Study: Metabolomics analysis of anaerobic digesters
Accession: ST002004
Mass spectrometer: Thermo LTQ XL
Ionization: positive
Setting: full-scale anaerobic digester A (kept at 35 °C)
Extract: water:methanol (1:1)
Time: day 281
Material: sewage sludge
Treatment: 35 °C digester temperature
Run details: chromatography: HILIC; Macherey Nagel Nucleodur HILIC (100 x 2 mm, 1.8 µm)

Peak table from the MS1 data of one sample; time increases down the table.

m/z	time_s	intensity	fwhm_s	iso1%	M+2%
165.965	891	1.0e4	18	-	-
160.515	891	1.0e4	7	-	-
194.604	891	9.2e3	11	-	-
200.042	892	2.9e4	20	-	-
286.107	892	1.1e4	11	-	-
82.026	892	9.4e3	8	-	-
139.991	893	1.8e4	15	-	-
256.955	893	1.7e4	13	-	-
139.999	893	1.3e4	14	-	-
221.022	894	1.0e4	20	-	-
123.091	894	3.8e5	20	-	-
59.061	894	3.0e4	3	-	-
158.984	894	2.3e4	6	-	-
278.054	894	1.1e4	13	-	-
228.493	895	1.5e4	28	-	-
223.010	895	1.4e4	31	-	-
200.105	895	1.4e4	60	-	-
124.087	895	1.1e4	15	-	-
524.305	895	7.9e3	6	-	-
240.015	896	2.1e4	35	-	-
104.992	896	1.4e4	11	-	-
167.110	896	1.4e4	5	-	-
325.072	896	1.4e4	13	-	-
330.896	896	1.3e4	12	-	-
218.974	896	1.2e4	16	-	-
268.102	896	9.0e3	4	-	-
277.105	896	8.1e3	5	-	-
158.012	897	3.8e5	8	3	-
114.091	897	1.8e4	10	-	-
162.989	897	1.4e4	11	-	-
107.031	897	1.1e4	13	-	-
326.068	897	1.0e4	7	-	-
164.116	898	2.9e4	16	-	-
200.042	898	2.6e4	25	-	-
301.984	899	1.9e4	52	-	-
317.004	899	8.2e3	8	-	-
105.042	900	1.4e4	7	-	-
196.954	900	1.3e4	17	-	-
232.929	900	9.9e3	44	-	-
287.116	901	7.4e4	14	-	-
391.284	901	1.5e4	68	-	-
166.114	901	1.4e4	16	-	-
164.099	901	1.4e4	20	-	-
153.090	901	9.1e3	8	-	-
197.960	901	7.8e3	7	-	-
256.973	902	9.7e4	146	-	-
202.027	902	2.6e4	56	-	-
200.014	902	1.6e4	8	-	-
164.124	902	1.0e4	20	-	-
164.103	902	2.7e4	7	-	-
105.042	902	1.9e4	9	-	-
259.060	902	1.2e4	17	-	-
96.922	902	1.0e4	7	-	-
131.162	902	9.6e3	20	-	-
243.287	902	8.7e3	12	-	-
203.032	902	7.6e3	8	-	-
98.000	904	1.1e4	7	-	-
193.143	904	9.5e3	10	-	-
199.039	905	3.5e5	55	-	-
158.012	905	3.3e5	5	-	-
98.975	905	4.0e4	16	-	-
294.929	906	4.1e4	120	-	-
158.987	906	1.7e4	9	-	-
301.008	906	1.6e4	11	-	-
207.159	907	9.9e3	10	-	-
458.347	908	2.4e4	42	-	-
286.483	908	1.1e4	7	-	-
436.945	908	9.7e3	15	-	-
163.133	908	8.4e3	24	-	-
146.094	909	2.1e4	11	-	-
162.989	909	9.0e3	8	-	-
77.071	910	2.5e4	29	-	-
325.072	910	2.0e4	20	-	-
204.141	910	1.9e4	18	-	-
192.052	910	1.3e4	5	-	-
98.964	910	1.3e4	13	-	-
464.306	910	1.1e4	10	-	-
185.021	910	1.4e4	41	-	-
158.012	911	3.5e5	24	-	-
165.109	911	2.7e5	17	-	-
200.945	911	8.4e3	9	-	-
165.965	912	1.3e4	7	-	-
259.059	912	1.0e4	9	-	-
268.102	912	1.0e4	22	-	-
158.985	913	2.3e4	15	-	-
164.079	913	1.2e4	10	-	-
243.287	913	9.6e3	25	-	-
86.517	913	9.5e3	20	-	-
288.117	914	1.3e4	9	-	-
228.493	915	1.1e4	25	-	-
321.130	915	1.1e4	12	-	-
200.035	915	9.1e3	8	-	-
104.992	916	1.8e4	17	-	-
158.983	916	1.6e4	13	-	-
200.031	916	1.2e4	12	-	-
202.056	916	1.1e4	8	-	-
155.154	916	1.1e4	6	-	-
274.274	916	9.8e3	13	-	-
74.096	917	1.1e5	11	-	-
256.947	917	1.8e4	13	-	-
436.945	917	1.2e4	26	-	-
391.224	917	9.5e3	5	-	-
286.482	918	1.2e4	7	-	-
435.250	918	3.0e4	110	-	-
326.068	918	1.2e4	5	-	-
98.000	918	1.0e4	14	-	-
170.129	918	9.1e3	9	-	-
172.907	918	8.7e3	12	-	-
257.967	919	1.6e4	5	-	-
378.321	919	9.9e3	12	-	-
206.991	919	9.7e3	12	-	-
194.603	919	7.2e3	20	-	-
124.086	920	1.3e4	6	-	-
512.929	920	1.0e4	14	-	-
262.041	920	9.4e3	16	-	-
81.987	921	5.0e4	18	-	-
98.975	921	3.0e4	16	-	-
287.116	922	7.5e4	24	-	-
146.095	922	8.7e3	9	-	-
217.104	922	7.3e3	6	-	-
356.939	923	1.1e4	5	-	-
60.063	924	2.2e4	7	-	-
200.030	924	1.8e4	22	-	-
222.026	924	9.3e3	7	-	-
200.945	924	8.3e3	9	-	-
239.106	924	7.6e3	23	-	-
164.079	925	1.5e4	18	-	-
140.004	925	1.3e4	14	-	-
420.280	925	8.2e3	15	-	-
200.042	926	1.6e4	50	-	-
139.990	926	1.6e4	28	-	-
164.140	926	1.5e4	23	-	-
153.089	926	1.2e4	17	-	-
268.103	926	1.1e4	5	-	-
131.162	926	9.5e3	5	-	-
200.018	926	3.5e4	9	-	-
158.986	926	2.4e4	11	-	-
165.115	926	1.3e4	31	-	-
202.056	926	1.1e4	20	-	-
167.110	926	7.5e3	4	-	-
82.026	927	9.4e3	10	-	-
165.109	928	2.3e5	41	-	-
325.073	928	1.5e4	17	-	-
200.031	929	1.8e4	18	-	-
139.987	929	1.3e4	53	-	-
355.944	929	1.2e4	12	-	-
256.951	930	2.1e4	20	-	-
286.120	930	1.7e4	12	-	-
81.520	930	1.7e4	12	-	-
306.263	930	1.3e4	10	-	-
207.159	930	1.1e4	12	-	-
146.099	931	1.1e4	26	-	-
572.941	932	1.2e4	8	-	-
83.060	932	8.8e3	13	-	-
101.071	933	4.4e4	10	-	-
288.117	933	1.2e4	25	-	-
158.000	933	8.4e3	8	-	-
200.019	933	3.5e4	12	-	-
197.955	933	1.1e4	19	-	-
463.306	933	1.1e4	8	-	-
524.305	933	9.9e3	29	-	-
158.012	934	2.6e5	4	-	-
164.122	934	8.9e3	8	-	-
164.120	935	1.8e4	36	-	-
74.096	936	1.4e5	28	-	-
301.008	936	1.0e4	13	-	-
149.117	936	7.6e3	6	-	-
146.094	937	2.4e4	29	-	-
326.066	937	1.5e4	67	-	-
512.929	937	1.1e4	9	-	-
411.321	937	9.7e3	26	-	-
171.149	938	6.3e4	154	-	-
268.103	938	1.5e4	19	-	-
301.984	938	1.1e4	14	-	-
282.013	938	9.9e3	20	-	-
164.080	938	9.6e3	10	-	-
168.122	938	8.7e3	16	-	-
260.957	938	8.5e3	8	-	-
257.976	938	7.7e3	8	-	-
166.114	939	1.5e4	12	-	-
157.997	939	8.2e3	7	-	-
164.124	940	9.1e3	13	-	-
65.019	940	7.2e3	4	-	-
130.158	941	1.3e5	322	-	-
98.975	941	3.0e4	10	-	-
104.107	941	1.8e4	49	-	-
81.987	941	5.1e4	7	-	-
164.106	941	4.5e4	4	-	-
287.116	942	7.3e4	20	-	-
222.005	942	3.1e4	27	-	-
117.113	942	1.9e4	26	-	-
256.947	942	1.8e4	47	-	-
158.001	942	1.0e4	20	-	-
109.076	942	7.9e3	24	-	-
321.130	942	7.9e3	9	-	-
118.086	943	3.9e4	31	-	-
178.125	943	2.4e4	17	-	-
286.120	943	1.3e4	16	-	-
302.305	943	1.0e4	10	-	-
330.897	943	9.6e3	29	-	-
